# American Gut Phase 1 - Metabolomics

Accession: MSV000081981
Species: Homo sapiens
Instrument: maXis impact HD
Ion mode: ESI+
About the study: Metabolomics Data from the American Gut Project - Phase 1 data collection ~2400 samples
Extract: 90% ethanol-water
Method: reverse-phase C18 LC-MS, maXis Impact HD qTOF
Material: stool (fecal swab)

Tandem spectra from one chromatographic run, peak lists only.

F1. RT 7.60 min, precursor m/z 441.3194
111.119 6
112.110 4
121.060 4
315.158 4
321.815 4
370.367 4
379.205 3
398.246 4
432.926 5
439.224 8
441.322 100

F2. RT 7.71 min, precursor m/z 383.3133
201.115 6
217.125 8
231.136 7
324.330 7
338.343 20
339.346 6
346.211 9
359.329 9
381.336 6
383.316 100

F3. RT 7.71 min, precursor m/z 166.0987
124.088 100
125.084 8
148.092 9
149.075 10
150.064 11
166.098 97

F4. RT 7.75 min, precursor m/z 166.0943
85.040 3
99.060 8
123.076 5
124.087 80
125.070 13
133.036 5
148.084 10
166.097 100

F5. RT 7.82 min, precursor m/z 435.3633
98.984 100
115.074 7
116.995 14
133.084 6
136.089 12
164.988 6
267.175 5
331.230 5
345.147 7
377.168 5
410.171 7
433.014 6
433.293 9

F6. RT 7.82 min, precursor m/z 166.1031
81.043 5
83.061 8
84.043 5
124.087 100
125.072 10
126.078 5
148.094 14
149.020 4
152.958 5

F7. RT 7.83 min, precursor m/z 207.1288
94.067 5
124.087 9
148.091 31
149.102 6
150.065 9
165.112 24
166.097 41
166.122 9
207.126 100

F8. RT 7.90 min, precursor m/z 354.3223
78.005 9
99.065 8
107.054 16
121.072 9
129.074 8
145.107 13
168.876 13
230.135 8
252.275 10
295.284 9
313.293 36
331.304 100
332.306 30
352.089 8

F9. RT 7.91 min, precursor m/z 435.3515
95.082 8
96.090 7
98.986 100
113.966 6
179.000 8
199.032 7
214.986 5
227.138 7
247.015 5
267.160 7
293.125 6

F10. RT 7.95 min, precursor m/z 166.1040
84.045 7
123.094 7
124.089 100
125.082 5
141.979 7
149.082 8
150.065 9

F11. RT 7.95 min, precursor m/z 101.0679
100.075 18
100.995 16
101.072 100

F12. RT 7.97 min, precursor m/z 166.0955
83.062 5
124.088 81
125.088 29
140.092 7
144.971 5
147.093 4
148.082 10
166.097 100

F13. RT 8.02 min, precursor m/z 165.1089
118.064 9
121.072 13
123.077 15
124.087 100
125.073 11
125.089 18
148.088 20
149.069 8
163.096 14

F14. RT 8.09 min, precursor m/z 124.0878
82.065 1
83.061 1
84.057 1
106.059 1
124.087 100

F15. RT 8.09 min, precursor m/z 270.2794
125.096 11
178.022 13
212.200 8
224.242 7
230.143 10
239.100 11
270.276 100

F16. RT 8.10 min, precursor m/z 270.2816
83.085 7
99.038 5
123.015 3
128.063 3
148.087 4
187.097 3
230.139 4
230.245 3
270.278 100

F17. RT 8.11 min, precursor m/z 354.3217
77.007 16
99.063 21
114.092 10
131.092 10
142.122 11
147.083 15
281.231 9
313.291 45
314.279 10
331.305 83
332.308 12
332.331 10
349.310 19
354.323 100

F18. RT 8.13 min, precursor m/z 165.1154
84.046 14
120.081 9
124.088 100
125.070 11
165.114 76

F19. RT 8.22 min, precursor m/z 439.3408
95.086 7
98.987 12
120.093 7
169.039 7
176.946 5
213.196 7
215.086 6
215.256 6
297.073 5
374.978 7
387.326 7
391.730 11
397.200 8
439.342 100

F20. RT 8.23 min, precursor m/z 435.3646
98.984 100
111.117 4
116.993 12
154.123 4
180.984 4
196.976 7
197.010 8
199.988 4
215.008 5
238.125 4
267.147 5
393.141 4
433.336 4
433.378 5

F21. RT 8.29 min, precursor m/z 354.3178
87.101 9
101.059 9
113.078 11
115.059 9
121.070 17
131.093 12
153.099 9
183.149 7
295.285 8
313.295 28
317.323 8
331.302 100
349.328 8
354.320 41

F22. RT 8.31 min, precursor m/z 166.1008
83.057 7
84.045 5
85.040 4
124.088 100
125.089 10
125.925 4
150.065 9

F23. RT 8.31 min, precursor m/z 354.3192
77.003 10
85.048 13
88.075 11
95.017 16
96.020 12
117.078 17
150.102 10
167.028 11
313.293 34
331.302 100
332.305 14
338.341 12
352.361 16
354.320 42

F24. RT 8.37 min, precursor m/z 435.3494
98.962 5
98.985 100
116.995 13
198.993 7
210.117 8
229.998 6
239.060 8
267.173 19
268.175 8
285.188 7
289.126 7
319.185 6
433.296 17
435.348 7

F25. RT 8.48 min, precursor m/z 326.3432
89.062 6
149.133 6
150.134 6
165.108 6
177.111 4
181.195 6
193.996 6
205.880 6
263.152 4
282.287 4
283.260 5
284.298 12
310.323 7
326.344 100

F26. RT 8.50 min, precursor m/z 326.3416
98.987 4
200.055 4
261.906 4
282.279 6
284.292 16
284.803 3
285.297 8
326.344 100

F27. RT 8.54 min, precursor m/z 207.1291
124.089 15
125.072 9
148.084 36
150.067 33
165.113 100
166.100 23
166.134 15
168.082 13
190.073 18
191.156 21
194.774 9
195.918 11

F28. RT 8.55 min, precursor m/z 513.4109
117.094 7
146.154 7
178.952 15
186.131 10
190.911 8
203.088 7
233.172 6
274.267 7
316.298 6
325.226 8
340.994 8
354.316 6
371.237 6
513.416 100

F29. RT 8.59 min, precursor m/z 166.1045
83.061 9
84.043 3
109.003 3
124.087 100
125.069 8
125.090 7
148.088 9

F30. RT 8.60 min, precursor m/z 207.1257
123.116 7
148.087 4
149.071 7
150.064 5
164.085 7
165.115 60
166.099 7
167.081 6
178.966 4
191.143 3
192.145 5
207.126 100
